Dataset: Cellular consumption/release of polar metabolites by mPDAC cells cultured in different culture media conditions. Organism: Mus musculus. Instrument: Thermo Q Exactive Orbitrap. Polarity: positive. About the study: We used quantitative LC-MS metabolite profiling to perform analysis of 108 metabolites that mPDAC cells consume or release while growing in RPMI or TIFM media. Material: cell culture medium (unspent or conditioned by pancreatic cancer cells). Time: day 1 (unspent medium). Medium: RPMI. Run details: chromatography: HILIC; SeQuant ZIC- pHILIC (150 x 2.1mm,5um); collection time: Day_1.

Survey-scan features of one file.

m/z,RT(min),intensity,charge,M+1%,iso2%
182.048,8.71,4.3e4,-,-,-
250.179,8.71,4.2e4,-,-,-
164.067,8.73,1.1e5,-,-,-
255.147,8.73,5.6e4,-,-,-
422.870,8.73,5.5e4,-,-,-
173.104,8.73,5.1e4,-,-,-
189.149,8.73,4.8e4,-,-,-
208.134,8.73,4.8e4,-,-,-
167.053,8.73,4.5e4,-,-,-
252.139,8.75,2.0e5,-,-,-
180.045,8.75,7.2e4,-,-,-
212.128,8.75,5.9e4,-,-,-
144.928,8.75,5.7e4,-,-,-
159.547,8.75,5.4e4,-,-,-
156.139,8.75,4.6e4,-,-,-
553.892,8.75,4.4e4,-,-,-
326.197,8.75,4.3e4,-,-,-
125.091,8.75,4.0e4,-,-,-
162.097,8.77,1.5e5,-,-,-
164.092,8.77,1.1e5,-,-,-
211.089,8.77,4.4e4,-,-,-
104.075,8.79,1.2e5,-,-,-
89.071,8.79,6.7e4,-,-,-
319.172,8.79,5.9e4,-,-,-
337.172,8.79,4.3e4,-,-,-
217.111,8.81,1.2e5,-,-,-
229.130,8.81,7.3e4,-,-,-
147.081,8.81,6.2e4,-,-,-
104.081,8.81,4.5e4,-,-,-
234.118,8.83,1.0e5,-,-,-
224.129,8.83,7.0e4,-,-,-
198.190,8.83,5.7e4,-,-,-
154.117,8.83,4.9e4,-,-,-
104.061,8.83,4.7e4,-,-,-
79.990,8.83,4.6e4,-,-,-
192.144,8.83,4.2e4,-,-,-
156.077,8.85,5.2e5,-,-,-
168.077,8.85,4.2e5,1,10,-
146.082,8.85,3.1e5,-,-,-
180.087,8.85,2.0e5,-,-,-
400.888,8.85,1.9e5,-,-,-
300.260,8.85,1.5e5,-,-,-
211.130,8.85,1.1e5,-,-,-
174.097,8.85,8.9e4,-,-,-
114.092,8.85,4.6e4,-,-,-
289.153,8.87,4.2e5,-,-,-
150.634,8.87,1.1e5,-,-,-
189.088,8.87,8.6e4,-,-,-
280.154,8.87,8.4e4,-,-,-
247.129,8.87,7.4e4,-,-,-
266.127,8.87,5.6e4,-,-,-
316.189,8.87,5.3e4,-,-,-
122.027,8.87,5.2e4,-,-,-
391.961,8.87,4.7e4,-,-,-
231.146,8.89,5.0e5,1,12,-
136.043,8.89,2.6e5,-,-,-
357.135,8.89,1.3e5,-,-,-
263.135,8.89,1.1e5,-,-,-
147.077,8.89,9.4e4,-,-,-
197.151,8.89,8.1e4,-,-,-
203.103,8.89,6.7e4,-,-,-
241.130,8.89,4.8e4,-,-,-
221.114,8.89,4.4e4,-,-,-
212.114,8.91,1.3e5,-,-,-
253.078,8.91,1.1e5,-,-,-
220.134,8.91,7.7e4,-,-,-
476.858,8.91,4.1e4,-,-,-
283.141,8.93,1.9e5,-,-,-
262.144,8.93,9.2e4,-,-,-
80.948,8.93,8.2e4,-,-,-
291.119,8.93,6.6e4,-,-,-
292.153,8.93,4.1e4,-,-,-
301.151,8.95,1.4e5,1,31,-
337.135,8.95,6.4e4,-,-,-
240.087,8.95,5.1e4,-,-,-
309.130,8.97,6.3e5,1,12,-
138.907,8.97,4.7e4,-,-,-
320.167,8.99,5.6e5,-,-,-
205.069,8.99,1.0e5,-,-,-
376.898,8.99,9.4e4,1,26,38
726.972,8.99,4.1e4,-,-,-
716.026,9.01,2.0e5,-,-,-
722.017,9.01,1.4e5,-,-,-
714.028,9.01,1.0e5,-,-,-
722.978,9.01,1.0e5,-,-,-
720.982,9.01,7.3e4,-,-,-
724.014,9.01,7.2e4,-,-,-
724.976,9.01,6.2e4,-,-,-
319.163,9.01,5.3e4,-,-,-
345.003,9.01,4.4e4,-,-,-
718.023,9.03,2.7e5,-,-,-
687.203,9.03,2.2e5,-,-,-
265.112,9.03,8.3e4,-,-,-
583.174,9.03,4.9e4,-,-,-
343.006,9.03,4.9e4,-,-,-
292.103,9.03,4.4e4,-,-,-
265.159,9.05,5.0e4,-,-,-
318.939,9.05,4.2e4,-,-,-
313.984,9.07,8.4e4,-,-,-
353.233,9.09,1.1e5,-,-,-
716.062,9.09,1.1e5,-,-,-
554.057,9.09,6.5e4,-,-,-
499.057,9.09,5.5e4,-,-,-
877.068,9.09,4.5e4,1,52,-
874.074,9.11,7.9e4,-,-,-
446.055,9.11,6.0e4,-,-,-
336.053,9.11,5.9e4,-,-,-
179.041,9.11,5.0e4,-,-,-
177.044,9.11,4.9e4,-,-,-
709.073,9.13,6.0e5,1,11,-
338.051,9.13,1.2e5,-,-,-
721.055,9.13,1.0e5,-,-,-
340.048,9.13,9.6e4,-,-,-
873.075,9.13,8.8e4,-,-,-
552.061,9.13,8.2e4,-,-,-
226.069,9.13,7.6e4,-,-,-
607.060,9.13,5.4e4,-,-,-
501.055,9.13,4.6e4,-,-,-
342.045,9.13,4.5e4,-,-,-
448.052,9.13,4.1e4,-,-,-
707.076,9.15,1.5e5,-,-,-
875.072,9.15,1.0e5,1,57,-
872.077,9.15,8.8e4,-,-,-
79.229,9.15,5.3e4,-,-,-
605.064,9.15,5.1e4,-,-,-
79.007,9.15,4.6e4,-,-,-
79.451,9.15,4.4e4,-,-,-
553.060,9.17,6.7e4,-,-,-
871.078,9.17,5.9e4,-,-,-
444.057,9.17,5.4e4,-,-,-
153.078,9.19,6.8e4,-,-,-
497.061,9.19,4.2e4,-,-,-
264.108,9.21,6.7e5,-,-,-
720.020,9.21,2.4e5,-,-,-
227.125,9.23,5.6e5,-,-,-
219.098,9.23,4.7e5,-,-,-
212.114,9.23,4.1e5,-,-,-
246.098,9.23,1.5e5,-,-,-
271.142,9.23,1.4e5,-,-,-
226.108,9.23,1.2e5,-,-,-
179.104,9.23,1.2e5,-,-,-
135.067,9.23,1.1e5,-,-,-
147.077,9.23,9.4e4,-,-,-
168.069,9.23,8.5e4,-,-,-
284.124,9.23,8.3e4,-,-,-
422.104,9.23,7.3e4,-,-,-
90.074,9.23,6.3e4,-,-,-
408.369,9.23,5.4e4,-,-,-
136.079,9.25,5.2e5,-,-,-
212.087,9.25,2.0e5,-,-,-
285.169,9.25,2.0e5,-,-,-
236.105,9.25,1.5e5,-,-,-
245.083,9.25,1.4e5,-,-,-
209.073,9.25,1.4e5,-,-,-
193.095,9.25,9.5e4,-,-,-
308.092,9.25,8.2e4,-,-,-
234.096,9.25,7.9e4,-,-,-
336.167,9.25,7.3e4,-,-,-
279.160,9.25,6.1e4,-,-,-
186.077,9.25,6.1e4,-,-,-
865.298,9.25,5.3e4,-,-,-
131.091,9.27,6.2e5,-,-,-
254.116,9.27,2.8e5,-,-,-
277.200,9.27,1.8e5,-,-,-
313.176,9.27,1.8e5,-,-,-
347.213,9.27,1.4e5,-,-,-
252.145,9.27,1.1e5,-,-,-
178.109,9.27,9.6e4,-,-,-
304.068,9.27,8.4e4,-,-,-
120.061,9.29,4.7e5,-,-,-
120.062,9.29,3.1e5,-,-,-
300.120,9.29,2.5e5,-,-,-
259.141,9.29,2.2e5,-,-,-
149.115,9.29,1.7e5,-,-,-
310.171,9.29,1.2e5,-,-,-
238.119,9.29,1.1e5,-,-,-
86.097,9.29,7.6e4,-,-,-
147.115,9.31,5.6e5,-,-,-
169.134,9.31,2.5e5,-,-,-
178.123,9.31,2.0e5,-,-,-
112.087,9.31,1.6e5,-,-,-
318.970,9.31,1.3e5,-,-,-
219.027,9.31,1.3e5,-,-,-
176.092,9.31,1.1e5,-,-,-
211.100,9.31,1.1e5,-,-,-
573.053,9.31,9.9e4,-,-,-
247.141,9.33,3.1e5,-,-,-
156.062,9.33,3.1e5,-,-,-
158.078,9.33,2.7e5,-,-,-
106.069,9.33,1.9e5,-,-,-
244.119,9.33,1.9e5,-,-,-
308.115,9.33,1.8e5,-,-,-
268.103,9.33,1.7e5,-,-,-
307.114,9.33,1.6e5,-,-,-
164.030,9.33,1.5e5,-,-,-
130.087,9.33,1.4e5,-,-,-
404.103,9.33,1.3e5,-,-,-
129.104,9.33,1.2e5,-,-,-
103.087,9.33,9.1e4,-,-,-
323.001,9.33,8.9e4,-,-,-
90.042,9.33,8.1e4,-,-,-
82.053,9.35,4.8e5,-,-,-
488.179,9.35,3.5e5,-,-,-
201.137,9.35,3.0e5,-,-,-
331.154,9.35,2.6e5,-,-,-
123.076,9.35,2.5e5,-,-,-
121.063,9.35,2.5e5,-,-,-
159.550,9.35,2.0e5,-,-,-
77.070,9.35,1.4e5,-,-,-
329.009,9.35,1.3e5,-,-,-
308.029,9.35,1.3e5,-,-,-
139.087,9.35,9.5e4,-,-,-
176.483,9.35,9.4e4,-,-,-
119.642,9.35,8.9e4,-,-,-
162.089,9.37,5.6e5,-,-,-
95.060,9.37,3.8e5,-,-,-
156.092,9.37,3.6e5,-,-,-
261.122,9.37,2.1e5,-,-,-
127.087,9.37,2.0e5,-,-,-
234.055,9.37,2.0e5,-,-,-
358.198,9.37,1.9e5,-,-,-
433.242,9.37,1.5e5,-,-,-
76.076,9.37,1.3e5,-,-,-
168.123,9.37,1.1e5,-,-,-
229.200,9.37,1.1e5,-,-,-
257.170,9.37,8.9e4,-,-,-
385.004,9.39,4.8e5,-,-,-
139.050,9.39,1.7e5,-,-,-
367.165,9.39,1.6e5,-,-,-
204.087,9.39,1.6e5,-,-,-
294.447,9.39,1.5e5,-,-,-
212.127,9.39,1.4e5,-,-,-
109.809,9.39,1.2e5,-,-,-
131.163,9.39,9.4e4,-,-,-
82.053,9.41,5.7e5,-,-,-
164.102,9.41,3.4e5,-,-,-
315.159,9.41,2.8e5,-,-,-
200.041,9.41,2.1e5,-,-,-
384.008,9.41,1.5e5,-,-,-
245.196,9.41,1.5e5,-,-,-
200.165,9.41,1.5e5,-,-,-
490.121,9.41,1.4e5,-,-,-
120.076,9.41,1.2e5,-,-,-
84.064,9.41,9.5e4,-,-,-
184.079,9.43,3.3e5,-,-,-
865.332,9.43,2.0e5,-,-,-
86.066,9.43,1.9e5,-,-,-
264.054,9.43,1.6e5,-,-,-
156.095,9.45,6.3e5,-,-,-
162.104,9.45,5.9e5,-,-,-
156.064,9.45,3.9e5,-,-,-
156.101,9.45,3.0e5,-,-,-
191.111,9.45,2.9e5,-,-,-
181.100,9.45,2.8e5,-,-,-
127.039,9.45,1.7e5,-,-,-
138.067,9.45,1.6e5,-,-,-
108.151,9.45,1.3e5,-,-,-
98.809,9.45,9.8e4,-,-,-
344.115,9.47,4.8e5,-,-,-
323.154,9.47,3.0e5,-,-,-
248.124,9.47,2.6e5,-,-,-
267.135,9.47,2.3e5,-,-,-
213.094,9.47,2.3e5,-,-,-
159.603,9.47,2.3e5,-,-,-
163.108,9.47,2.1e5,-,-,-
189.090,9.47,2.0e5,-,-,-
350.411,9.47,1.8e5,-,-,-
158.611,9.47,1.5e5,-,-,-
301.951,9.47,1.5e5,-,-,-
102.889,9.47,1.4e5,-,-,-
87.603,9.47,1.1e5,-,-,-
292.134,9.49,3.2e5,-,-,-
310.208,9.49,2.4e5,-,-,-
662.498,9.49,2.2e5,-,-,-
364.986,9.49,2.2e5,-,-,-
369.115,9.49,2.0e5,-,-,-
271.363,9.49,1.6e5,-,-,-
82.646,9.49,1.2e5,-,-,-
91.725,9.49,1.1e5,-,-,-
454.187,9.51,6.5e5,-,-,-
114.055,9.51,5.0e5,-,-,-
113.198,9.51,3.2e5,-,-,-
156.049,9.51,3.0e5,-,-,-
212.106,9.51,2.8e5,-,-,-
221.039,9.51,1.8e5,-,-,-
380.049,9.51,1.7e5,-,-,-
173.137,9.51,1.7e5,-,-,-
506.436,9.51,1.5e5,-,-,-
103.912,9.51,1.3e5,-,-,-
90.042,9.51,1.2e5,-,-,-
320.167,9.52,5.3e5,-,-,-
105.074,9.52,4.9e5,-,-,-
387.151,9.52,4.8e5,-,-,-
300.169,9.52,3.7e5,-,-,-
553.942,9.52,3.5e5,-,-,-
264.120,9.52,2.7e5,-,-,-
384.586,9.52,2.2e5,-,-,-
395.815,9.52,1.8e5,-,-,-
74.218,9.52,1.5e5,-,-,-
485.009,9.52,1.4e5,-,-,-
227.562,9.52,1.3e5,-,-,-
94.339,9.52,1.2e5,-,-,-
263.125,9.54,4.1e5,-,-,-
335.103,9.54,2.9e5,-,-,-
236.099,9.54,2.8e5,-,-,-
370.198,9.54,2.7e5,-,-,-
469.812,9.54,2.2e5,-,-,-
523.455,9.54,2.2e5,-,-,-
92.482,9.54,1.8e5,-,-,-
80.948,9.54,1.8e5,-,-,-
195.088,9.54,1.6e5,-,-,-
127.007,9.54,1.6e5,-,-,-
85.200,9.54,1.4e5,-,-,-
72.399,9.54,1.2e5,-,-,-
74.212,9.54,1.2e5,-,-,-
74.233,9.54,1.1e5,-,-,-
75.486,9.54,1.1e5,-,-,-
98.816,9.54,1.1e5,-,-,-
120.102,9.56,5.5e5,-,-,-
407.076,9.56,3.5e5,-,-,-
121.088,9.56,2.7e5,-,-,-
424.008,9.56,2.6e5,-,-,-
210.043,9.56,2.6e5,-,-,-
135.096,9.56,2.1e5,-,-,-
128.071,9.56,2.0e5,-,-,-
245.198,9.56,1.8e5,-,-,-
188.493,9.56,1.8e5,-,-,-
176.484,9.56,1.7e5,-,-,-
109.809,9.56,1.6e5,-,-,-
759.215,9.56,1.6e5,-,-,-
237.907,9.56,1.3e5,-,-,-
320.115,9.58,4.8e5,-,-,-
331.112,9.58,4.3e5,-,-,-
242.144,9.58,3.4e5,-,-,-
469.080,9.58,2.9e5,-,-,-
662.511,9.58,2.8e5,-,-,-
111.505,9.58,1.1e5,-,-,-
132.054,9.60,6.4e5,-,-,-
132.087,9.60,5.5e5,-,-,-
132.045,9.60,4.7e5,-,-,-
132.085,9.60,4.5e5,-,-,-
500.179,9.60,4.5e5,-,-,-
260.173,9.60,4.5e5,-,-,-
92.062,9.60,3.8e5,-,-,-
225.087,9.60,2.5e5,-,-,-
494.080,9.60,2.4e5,-,-,-
173.116,9.60,1.5e5,-,-,-
90.055,9.62,6.5e5,-,-,-
132.026,9.62,3.6e5,-,-,-
397.123,9.62,3.6e5,-,-,-
214.100,9.62,3.2e5,-,-,-
270.166,9.62,3.0e5,-,-,-
185.131,9.62,3.0e5,-,-,-
229.130,9.62,2.9e5,-,-,-
497.179,9.62,2.8e5,-,-,-
204.118,9.62,2.8e5,-,-,-
136.043,9.62,2.4e5,-,-,-
77.281,9.62,1.9e5,-,-,-
164.092,9.62,1.7e5,-,-,-
112.087,9.62,1.5e5,-,-,-
74.213,9.62,1.0e5,-,-,-
225.157,9.64,5.2e5,-,-,-
383.117,9.64,4.8e5,-,-,-
301.075,9.64,4.8e5,-,-,-
186.107,9.64,4.1e5,-,-,-
281.030,9.64,4.0e5,-,-,-
244.087,9.64,3.7e5,-,-,-
392.167,9.64,3.0e5,-,-,-
209.073,9.64,2.1e5,-,-,-
139.098,9.64,2.0e5,-,-,-
159.607,9.64,1.5e5,-,-,-
435.059,9.64,1.4e5,-,-,-
495.077,9.66,4.3e5,-,-,-
292.152,9.68,3.1e5,-,-,-
403.015,9.68,1.9e5,-,-,-
415.212,9.68,1.9e5,-,-,-
151.048,9.74,5.7e5,-,-,-
515.191,9.76,6.6e5,-,-,-
335.076,9.76,4.6e5,-,-,-
191.041,9.76,4.5e5,-,-,-
115.972,9.76,2.1e5,-,-,-
245.195,9.78,4.0e5,-,-,-
662.501,9.80,5.0e5,-,-,-
130.089,9.80,4.6e5,-,-,-
437.019,9.80,3.9e5,-,-,-
130.033,9.82,6.1e5,-,-,-
159.604,9.82,5.3e5,-,-,-
469.808,9.82,5.1e5,-,-,-
152.032,9.82,4.8e5,-,-,-
506.434,9.82,4.5e5,-,-,-
85.208,9.82,4.5e5,-,-,-
133.073,9.82,4.4e5,-,-,-
128.710,9.82,4.4e5,-,-,-
115.990,9.82,3.7e5,-,-,-
130.864,9.82,3.6e5,-,-,-
82.646,9.82,3.2e5,-,-,-
85.218,9.82,2.6e5,-,-,-
350.414,9.84,6.6e5,-,-,-
216.327,9.84,5.3e5,-,-,-
151.110,9.84,5.0e5,-,-,-
